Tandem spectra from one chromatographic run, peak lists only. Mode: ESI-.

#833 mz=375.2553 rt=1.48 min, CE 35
MZ = [102.956, 125.156, 145.815, 301.810]
RelativeIntensity = [100, 41, 38, 47]

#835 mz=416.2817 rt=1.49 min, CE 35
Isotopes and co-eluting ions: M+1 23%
MZ = [84.009, 118.847, 152.198, 211.194]
RelativeIntensity = [100, 57, 47, 50]

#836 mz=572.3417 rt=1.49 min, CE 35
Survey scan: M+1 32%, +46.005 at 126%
MZ = [93.532, 117.184, 126.346, 173.399, 173.408, 221.335, 293.660, 315.865, 480.296, 526.337]
RelativeIntensity = [9, 10, 11, 20, 100, 9, 9, 8, 29, 57]

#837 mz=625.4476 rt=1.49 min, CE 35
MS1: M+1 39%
MZ = [79.049, 85.100, 95.986, 112.059, 112.916, 220.146, 221.153, 236.104, 293.174, 315.061, 327.651, 380.227, 447.157, 464.563, 511.828, 519.836]
RelativeIntensity = [19, 19, 23, 21, 19, 33, 83, 74, 100, 40, 20, 22, 56, 21, 23, 22]

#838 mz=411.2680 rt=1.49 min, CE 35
MZ = [71.903, 78.079, 83.085, 117.940, 194.094, 217.040, 218.927, 388.829]
RelativeIntensity = [78, 100, 83, 81, 77, 82, 89, 86]

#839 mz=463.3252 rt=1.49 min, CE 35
MZ = [89.067, 313.035, 351.270, 384.783, 389.081, 422.930]
RelativeIntensity = [63, 84, 75, 100, 87, 76]

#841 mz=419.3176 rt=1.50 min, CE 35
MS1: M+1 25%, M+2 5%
MZ = [89.024, 98.050, 171.155, 202.174, 240.255, 268.008, 357.281, 375.274]
RelativeIntensity = [100, 9, 8, 7, 8, 8, 45, 10]

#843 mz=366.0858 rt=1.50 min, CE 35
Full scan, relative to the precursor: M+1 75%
MZ = [73.889, 194.918, 227.184, 238.021, 294.101, 322.097, 366.086]
RelativeIntensity = [60, 64, 62, 58, 80, 78, 100]

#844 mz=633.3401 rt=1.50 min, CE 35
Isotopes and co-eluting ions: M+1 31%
MZ = [84.116, 230.831, 295.212, 347.185, 376.768]
RelativeIntensity = [83, 96, 92, 100, 96]

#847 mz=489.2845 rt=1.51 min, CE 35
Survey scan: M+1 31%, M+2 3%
MZ = [68.995, 112.985]
RelativeIntensity = [31, 100]

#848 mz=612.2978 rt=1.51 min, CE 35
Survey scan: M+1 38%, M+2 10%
MZ = [112.985, 134.108, 311.112, 557.735]
RelativeIntensity = [100, 4, 5, 6]

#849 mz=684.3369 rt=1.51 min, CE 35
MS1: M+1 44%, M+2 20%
MZ = [112.985, 557.270, 580.421, 658.367]
RelativeIntensity = [100, 5, 4, 5]

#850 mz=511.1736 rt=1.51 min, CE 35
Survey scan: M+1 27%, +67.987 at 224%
MZ = [112.986, 158.186, 163.820, 333.071, 465.168]
RelativeIntensity = [75, 82, 75, 97, 100]

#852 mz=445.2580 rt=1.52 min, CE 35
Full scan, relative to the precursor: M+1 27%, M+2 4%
MZ = [68.995, 112.985]
RelativeIntensity = [35, 100]

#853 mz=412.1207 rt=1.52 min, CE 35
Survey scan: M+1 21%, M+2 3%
MZ = [68.995, 112.985]
RelativeIntensity = [40, 100]

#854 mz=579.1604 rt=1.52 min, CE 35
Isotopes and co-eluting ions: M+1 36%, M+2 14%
MZ = [85.076, 95.127, 102.013, 104.872, 112.985, 187.216, 253.074, 335.974]
RelativeIntensity = [16, 18, 17, 17, 100, 17, 21, 19]

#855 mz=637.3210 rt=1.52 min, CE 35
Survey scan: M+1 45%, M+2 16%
MZ = [112.985, 141.897, 204.858, 271.116, 377.671]
RelativeIntensity = [100, 12, 14, 14, 13]

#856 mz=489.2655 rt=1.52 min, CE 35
MZ = [68.995, 112.985]
RelativeIntensity = [30, 100]

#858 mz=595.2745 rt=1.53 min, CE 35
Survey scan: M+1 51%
MZ = [107.075, 112.985, 201.220, 241.224, 435.226, 480.206, 484.860]
RelativeIntensity = [29, 100, 32, 29, 27, 31, 32]

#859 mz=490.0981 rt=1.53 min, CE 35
MZ = [68.995, 70.103, 93.048, 112.985, 279.806, 297.116, 354.050, 398.950]
RelativeIntensity = [31, 8, 7, 100, 10, 8, 8, 9]

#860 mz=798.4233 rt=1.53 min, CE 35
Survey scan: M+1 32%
MZ = [94.098, 103.895, 104.877, 112.985, 125.835, 189.973, 291.935, 386.471, 387.735, 507.904, 600.209, 649.748]
RelativeIntensity = [42, 39, 75, 100, 65, 59, 73, 89, 91, 72, 79, 89]

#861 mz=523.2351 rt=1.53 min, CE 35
MZ = [90.958, 112.985, 297.218, 337.659, 478.146, 506.696]
RelativeIntensity = [83, 100, 85, 90, 87, 82]

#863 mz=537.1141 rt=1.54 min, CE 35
MZ = [108.916, 112.985, 138.914, 233.177, 261.312, 271.776, 362.042, 373.091, 383.690]
RelativeIntensity = [63, 100, 65, 70, 72, 69, 67, 72, 67]

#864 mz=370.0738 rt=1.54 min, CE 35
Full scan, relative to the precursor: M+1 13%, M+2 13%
MZ = [68.995, 69.957, 79.020, 112.985, 154.056, 156.165, 196.824, 258.931]
RelativeIntensity = [52, 5, 4, 100, 5, 5, 6, 5]

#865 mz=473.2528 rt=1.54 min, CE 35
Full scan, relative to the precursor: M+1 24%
MZ = [68.995, 89.113, 112.985]
RelativeIntensity = [29, 4, 100]

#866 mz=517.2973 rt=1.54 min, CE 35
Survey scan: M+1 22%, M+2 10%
MZ = [70.088, 111.121, 112.985, 288.930, 343.121, 422.912]
RelativeIntensity = [7, 6, 100, 8, 7, 8]

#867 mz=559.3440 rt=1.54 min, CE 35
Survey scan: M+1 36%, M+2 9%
MZ = [85.897, 112.985, 135.156, 164.864, 167.209, 238.177, 302.918, 425.801]
RelativeIntensity = [11, 100, 11, 11, 11, 12, 12, 13]

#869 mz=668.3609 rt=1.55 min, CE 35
MZ = [112.985, 121.052, 314.743, 344.731, 442.464, 445.062, 455.888, 551.146, 601.310]
RelativeIntensity = [100, 37, 44, 39, 40, 36, 41, 47, 36]

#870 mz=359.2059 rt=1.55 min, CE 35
MZ = [68.995, 80.091, 97.871, 101.948, 112.985, 178.971, 187.097, 359.205]
RelativeIntensity = [40, 15, 19, 19, 100, 19, 19, 23]

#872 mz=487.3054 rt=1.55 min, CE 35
MZ = [68.995, 83.874, 112.985, 128.989, 193.779, 260.089, 395.454]
RelativeIntensity = [29, 9, 100, 9, 8, 9, 8]

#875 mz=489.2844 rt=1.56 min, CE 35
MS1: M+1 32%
MZ = [68.995, 87.917, 112.985, 340.671]
RelativeIntensity = [21, 4, 100, 4]

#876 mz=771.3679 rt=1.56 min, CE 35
MZ = [87.089, 100.909, 105.090, 117.910, 124.157, 172.020, 284.148, 475.510, 539.124, 654.569, 666.049, 715.307, 771.367]
RelativeIntensity = [15, 14, 16, 16, 17, 24, 26, 25, 26, 27, 31, 28, 100]

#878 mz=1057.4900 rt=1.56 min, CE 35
MZ = [155.801, 288.729, 439.464, 488.991, 582.152, 921.746]
RelativeIntensity = [70, 89, 87, 86, 94, 100]

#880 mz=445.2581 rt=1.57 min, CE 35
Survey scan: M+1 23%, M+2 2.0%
MZ = [68.995, 112.985, 173.406]
RelativeIntensity = [36, 100, 4]

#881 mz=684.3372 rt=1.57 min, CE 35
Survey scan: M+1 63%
MZ = [97.957, 104.888, 111.025, 112.985, 148.821, 177.837, 349.856, 357.697, 365.816, 541.353, 545.135, 594.695]
RelativeIntensity = [15, 17, 16, 100, 15, 17, 18, 18, 20, 19, 19, 24]

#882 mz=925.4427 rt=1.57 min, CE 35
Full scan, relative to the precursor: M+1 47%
MZ = [95.121, 107.097, 283.282, 326.042, 510.459, 925.441]
RelativeIntensity = [5, 8, 10, 10, 10, 100]

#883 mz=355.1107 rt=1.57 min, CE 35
MZ = [68.995, 112.985, 115.116, 192.970, 241.106, 336.083]
RelativeIntensity = [48, 100, 6, 6, 8, 6]

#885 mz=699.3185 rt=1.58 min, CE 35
MZ = [87.080, 97.944, 112.986, 247.180, 263.868, 363.430, 416.007]
RelativeIntensity = [26, 19, 100, 26, 21, 27, 26]

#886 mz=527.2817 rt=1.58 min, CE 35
MZ = [73.923, 100.929, 112.985, 152.119, 278.181, 395.104, 491.211, 527.282]
RelativeIntensity = [31, 27, 56, 23, 24, 27, 35, 100]

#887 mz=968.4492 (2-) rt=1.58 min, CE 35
MZ = [164.357, 170.417, 171.649, 172.524, 173.401, 173.411, 173.763, 213.684, 221.017, 233.575, 241.181, 340.668, 356.119, 359.082, 382.674, 524.620, 1028.807]
RelativeIntensity = [8, 8, 9, 8, 87, 100, 8, 8, 12, 8, 9, 9, 10, 9, 10, 10, 12]

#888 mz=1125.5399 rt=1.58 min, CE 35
MZ = [114.074, 119.842, 209.812, 321.193, 347.383, 411.474, 595.563, 647.362, 760.248, 776.915, 975.107, 1080.508]
RelativeIntensity = [44, 52, 78, 75, 76, 90, 81, 74, 82, 80, 87, 100]

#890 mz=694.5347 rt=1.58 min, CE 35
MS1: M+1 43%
MZ = [107.073, 114.120, 152.079, 191.829, 193.779, 225.148, 242.175, 314.903, 435.178, 451.352, 478.970, 518.198, 694.534]
RelativeIntensity = [12, 11, 12, 12, 12, 21, 23, 11, 14, 40, 11, 12, 100]

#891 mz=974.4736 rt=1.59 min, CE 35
MZ = [126.068, 151.118, 428.336, 508.908, 706.946, 807.385]
RelativeIntensity = [62, 63, 90, 89, 100, 88]

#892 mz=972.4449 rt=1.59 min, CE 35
MZ = [103.943, 104.028, 106.998, 120.132, 323.231, 328.671, 429.111, 609.741, 697.865, 731.254, 742.772, 926.436]
RelativeIntensity = [41, 38, 45, 51, 93, 74, 78, 82, 88, 79, 87, 100]

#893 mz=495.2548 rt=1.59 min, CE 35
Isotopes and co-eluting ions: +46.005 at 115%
MZ = [100.927, 112.985, 418.406, 488.708, 495.256]
RelativeIntensity = [16, 50, 19, 17, 100]

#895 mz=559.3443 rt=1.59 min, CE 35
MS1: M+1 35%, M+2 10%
MZ = [112.985, 113.989, 178.983]
RelativeIntensity = [100, 5, 4]

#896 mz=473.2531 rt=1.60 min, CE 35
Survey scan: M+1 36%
MZ = [68.995, 112.985]
RelativeIntensity = [30, 100]

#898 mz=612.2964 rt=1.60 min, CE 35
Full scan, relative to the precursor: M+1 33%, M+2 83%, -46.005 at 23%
MZ = [112.985, 274.777, 318.947, 435.178]
RelativeIntensity = [100, 21, 17, 19]

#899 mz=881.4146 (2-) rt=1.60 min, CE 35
MZ = [147.285, 147.295, 147.305, 147.314, 147.323, 147.333, 147.343, 173.401, 173.411, 196.577, 196.776, 238.730, 247.749, 250.341, 262.874, 327.897, 368.779, 664.532, 835.413, 881.414, 1471.878, 1503.908]
RelativeIntensity = [14, 23, 32, 68, 23, 19, 14, 56, 52, 14, 14, 15, 15, 15, 15, 17, 17, 21, 22, 100, 22, 20]

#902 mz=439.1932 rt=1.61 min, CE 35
MZ = [68.995, 96.959, 112.985, 267.809]
RelativeIntensity = [39, 45, 100, 7]

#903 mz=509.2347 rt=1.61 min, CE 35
MZ = [71.095, 96.973, 107.874, 112.985, 151.811, 212.250, 230.811, 465.278, 509.233]
RelativeIntensity = [31, 29, 30, 56, 29, 31, 27, 33, 100]

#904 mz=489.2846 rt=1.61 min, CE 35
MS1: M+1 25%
MZ = [68.995, 112.985]
RelativeIntensity = [27, 100]

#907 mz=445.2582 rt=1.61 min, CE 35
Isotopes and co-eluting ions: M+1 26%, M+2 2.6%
MZ = [68.995, 112.985]
RelativeIntensity = [38, 100]

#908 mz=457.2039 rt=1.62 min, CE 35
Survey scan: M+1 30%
MZ = [68.995, 78.045, 112.985, 113.989, 206.761, 316.198, 356.340, 411.198]
RelativeIntensity = [30, 4, 100, 4, 4, 5, 5, 11]

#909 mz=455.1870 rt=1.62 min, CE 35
MZ = [68.995, 112.985]
RelativeIntensity = [23, 100]

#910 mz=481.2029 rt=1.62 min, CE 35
MZ = [68.995, 104.875, 112.985, 113.071, 146.011, 181.062, 238.140, 260.213, 319.951, 367.213, 419.901]
RelativeIntensity = [38, 12, 100, 13, 14, 13, 14, 12, 14, 23, 14]

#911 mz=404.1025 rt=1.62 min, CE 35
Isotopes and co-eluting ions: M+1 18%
MZ = [68.995, 112.985, 117.949, 147.008, 192.192, 301.371]
RelativeIntensity = [23, 100, 16, 16, 17, 17]

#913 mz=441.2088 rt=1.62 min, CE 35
MZ = [68.995, 112.985, 214.144, 330.978, 441.209]
RelativeIntensity = [31, 100, 8, 4, 6]

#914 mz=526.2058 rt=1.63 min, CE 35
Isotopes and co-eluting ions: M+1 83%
MZ = [98.003, 112.985, 135.086, 240.134, 336.792, 412.218, 415.199, 452.041, 460.218, 480.257, 490.229, 526.209]
RelativeIntensity = [8, 100, 8, 29, 9, 19, 10, 9, 52, 20, 66, 16]

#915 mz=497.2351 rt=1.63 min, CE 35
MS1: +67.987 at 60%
MZ = [112.985, 150.955, 158.876, 352.827, 451.230, 468.677]
RelativeIntensity = [100, 6, 6, 6, 15, 6]

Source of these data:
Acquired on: Obitrap ID-X Tribrid
Run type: pooled QC
Method: HILIC, negative ESI, metabolomics
This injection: material: Bone
Title: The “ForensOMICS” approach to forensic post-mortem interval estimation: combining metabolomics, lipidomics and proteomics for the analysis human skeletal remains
